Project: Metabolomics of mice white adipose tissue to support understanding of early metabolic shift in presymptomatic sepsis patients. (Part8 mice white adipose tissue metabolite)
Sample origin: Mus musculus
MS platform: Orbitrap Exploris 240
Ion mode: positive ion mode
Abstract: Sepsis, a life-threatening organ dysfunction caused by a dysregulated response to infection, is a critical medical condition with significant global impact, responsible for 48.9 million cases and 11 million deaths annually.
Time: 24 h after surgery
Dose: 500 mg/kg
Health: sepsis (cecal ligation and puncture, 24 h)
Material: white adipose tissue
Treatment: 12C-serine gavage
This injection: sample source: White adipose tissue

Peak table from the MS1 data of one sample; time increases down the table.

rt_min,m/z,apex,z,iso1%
14.31,125.107,5.8e4,-,-
14.32,543.842,7.7e4,-,-
14.32,148.097,6.5e4,-,-
14.32,446.802,6.2e4,-,-
14.32,257.248,6.1e4,-,-
14.32,125.032,6.0e4,-,-
14.33,297.242,7.6e4,-,-
14.33,319.284,7.1e4,-,-
14.33,394.352,5.6e4,-,-
14.34,139.075,8.1e4,-,-
14.34,163.075,7.0e4,-,-
14.34,177.956,7.0e4,-,-
14.34,694.496,7.0e4,-,-
14.34,380.337,6.6e4,-,-
14.34,528.768,6.5e4,-,-
14.34,348.311,5.6e4,-,-
14.34,848.516,5.5e4,-,-
14.35,129.048,7.1e4,-,-
14.35,177.112,5.9e4,-,-
14.35,129.091,5.9e4,-,-
14.36,653.406,7.9e4,-,-
14.36,315.253,7.5e4,-,-
14.36,457.329,7.1e4,-,-
14.36,184.144,5.9e4,-,-
14.36,180.102,5.7e4,-,-
14.37,475.173,7.3e4,-,-
14.38,760.464,7.2e4,-,-
14.38,97.101,6.8e4,-,-
14.38,142.123,6.2e4,-,-
14.39,119.086,6.8e4,-,-
14.39,73.969,5.8e4,-,-
14.41,229.143,9.2e4,-,-
14.41,513.416,7.1e4,-,-
14.41,456.441,7.0e4,-,-
14.41,435.347,5.8e4,-,-
14.41,262.916,5.6e4,-,-
14.41,67.054,5.6e4,-,-
14.41,211.144,5.3e4,-,-
14.42,114.066,7.6e4,-,-
14.42,369.384,7.5e4,-,-
14.42,207.159,6.9e4,-,-
14.42,141.001,6.9e4,-,-
14.42,467.301,6.0e4,-,-
14.42,207.138,5.4e4,-,-
14.43,579.361,8.0e4,-,-
14.43,341.268,7.8e4,-,-
14.43,237.185,7.7e4,-,-
14.43,407.185,6.9e4,-,-
14.43,601.374,6.6e4,-,-
14.43,384.838,5.8e4,-,-
14.43,685.204,5.4e4,-,-
14.44,553.116,9.6e4,-,-
14.44,371.226,9.0e4,-,-
14.44,337.932,8.4e4,-,-
14.44,621.103,7.3e4,-,-
14.44,244.227,7.2e4,-,-
14.44,397.271,7.2e4,-,-
14.44,506.191,7.0e4,-,-
14.44,313.310,6.9e4,-,-
14.44,614.572,6.7e4,-,-
14.45,343.296,5.8e4,-,-
14.46,288.290,6.9e4,-,-
14.47,143.107,6.7e4,-,-
14.47,241.143,6.5e4,-,-
14.47,192.008,5.7e4,-,-
14.47,555.354,5.4e4,-,-
14.48,356.280,1.7e5,-,-
14.48,265.180,8.9e4,-,-
14.48,543.841,7.6e4,-,-
14.48,591.496,7.0e4,-,-
14.48,225.185,5.7e4,-,-
14.49,549.507,8.2e4,-,-
14.49,85.101,7.2e4,-,-
14.49,716.437,6.5e4,-,-
14.49,233.175,6.4e4,-,-
14.49,199.133,6.3e4,-,-
14.49,700.427,6.3e4,-,-
14.49,330.009,5.6e4,-,-
14.50,300.290,7.4e4,-,-
14.50,469.296,7.0e4,-,-
14.50,153.127,6.6e4,-,-
14.50,267.231,5.6e4,-,-
14.52,551.345,6.7e4,-,-
14.52,181.987,6.3e4,-,-
14.53,609.881,9.0e4,-,-
14.53,129.048,7.3e4,-,-
14.53,422.311,7.1e4,-,-
14.53,511.328,6.1e4,-,-
14.53,152.107,5.3e4,-,-
14.54,127.075,8.1e4,-,-
14.54,365.303,6.7e4,-,-
14.54,647.559,6.2e4,-,-
14.54,328.012,5.4e4,-,-
14.56,332.290,6.5e4,-,-
14.56,125.032,6.2e4,-,-
14.56,350.326,6.2e4,-,-
14.56,184.133,6.1e4,-,-
14.56,452.395,6.0e4,-,-
14.57,158.962,6.2e4,-,-
14.57,804.490,5.6e4,-,-
14.58,282.204,6.7e4,-,-
14.58,154.123,6.3e4,-,-
14.58,587.868,6.1e4,-,-
14.58,533.341,6.0e4,-,-
14.59,361.222,6.2e4,-,-
14.59,308.280,5.4e4,-,-
14.60,133.960,5.7e4,-,-
14.61,150.112,7.0e4,-,-
14.61,448.350,7.0e4,-,-
14.61,471.795,6.9e4,-,-
14.61,253.946,6.0e4,-,-
14.61,268.227,5.8e4,-,-
14.63,144.102,5.8e4,-,-
14.63,319.284,5.5e4,-,-
14.64,334.308,9.2e4,-,-
14.64,114.066,7.0e4,-,-
14.65,168.102,7.7e4,-,-
14.65,402.358,7.4e4,-,-
14.65,180.102,6.7e4,-,-
14.65,439.379,6.3e4,-,-
14.65,347.126,5.4e4,-,-
14.66,96.044,7.0e4,-,-
14.66,431.777,6.2e4,-,-
14.66,285.206,6.0e4,-,-
14.67,394.352,7.3e4,-,-
14.68,323.256,7.5e4,-,-
14.68,225.185,7.1e4,-,-
14.69,565.855,7.3e4,-,-
14.69,573.358,7.2e4,-,-
14.69,119.086,6.3e4,-,-
14.69,397.271,6.1e4,-,-
14.69,593.442,5.5e4,-,-
14.69,637.468,5.3e4,-,-
14.70,513.416,6.9e4,-,-
14.70,343.296,5.9e4,-,-
14.70,239.200,5.3e4,-,-
14.71,152.969,8.0e4,-,-
14.71,135.102,6.9e4,-,-
14.71,148.097,5.8e4,-,-
14.71,67.054,5.7e4,-,-
14.71,155.047,5.3e4,-,-
14.72,631.393,7.5e4,-,-
14.72,97.101,7.3e4,-,-
14.72,237.221,5.6e4,-,-
14.73,73.969,6.3e4,-,-
14.75,518.813,7.7e4,-,-
14.75,125.032,6.3e4,-,-
14.75,150.112,6.3e4,-,-
14.76,481.890,6.8e4,-,-
14.76,288.290,6.2e4,-,-
14.76,303.289,5.7e4,-,-
14.77,367.283,7.6e4,-,-
14.77,320.920,6.2e4,-,-
14.78,93.070,7.2e4,-,-
14.78,591.496,6.7e4,-,-
14.78,230.183,6.5e4,-,-
14.79,447.283,5.9e4,-,-
14.80,804.490,6.8e4,-,-
14.80,330.009,5.8e4,-,-
14.81,608.385,6.8e4,-,-
14.81,566.570,6.5e4,-,-
14.81,532.710,6.4e4,-,-
14.81,502.839,5.7e4,-,-
14.81,160.982,5.5e4,-,-
14.81,73.067,5.3e4,-,-
14.82,579.361,8.3e4,-,-
14.82,556.442,5.8e4,-,-
14.82,177.112,5.3e4,-,-
14.83,412.378,2.7e5,1,37
14.83,181.987,6.1e4,-,-
14.83,163.112,5.3e4,-,-
14.84,183.174,6.3e4,-,-
14.84,319.284,5.7e4,-,-
14.84,422.311,5.4e4,-,-
14.86,198.149,5.9e4,-,-
14.86,281.211,5.3e4,-,-
14.87,533.341,5.6e4,-,-
14.88,148.097,7.2e4,-,-
14.88,380.301,6.7e4,-,-
14.88,328.012,6.6e4,-,-
14.89,225.111,6.0e4,-,-
14.89,313.178,5.9e4,-,-
14.89,628.380,5.7e4,-,-
14.90,150.112,7.3e4,-,-
14.90,305.245,5.9e4,-,-
14.90,206.988,5.6e4,-,-
14.91,653.406,7.3e4,-,-
14.91,257.247,5.8e4,-,-
14.92,241.180,5.2e4,-,-
14.92,422.804,5.2e4,-,-
14.95,144.102,5.3e4,-,-
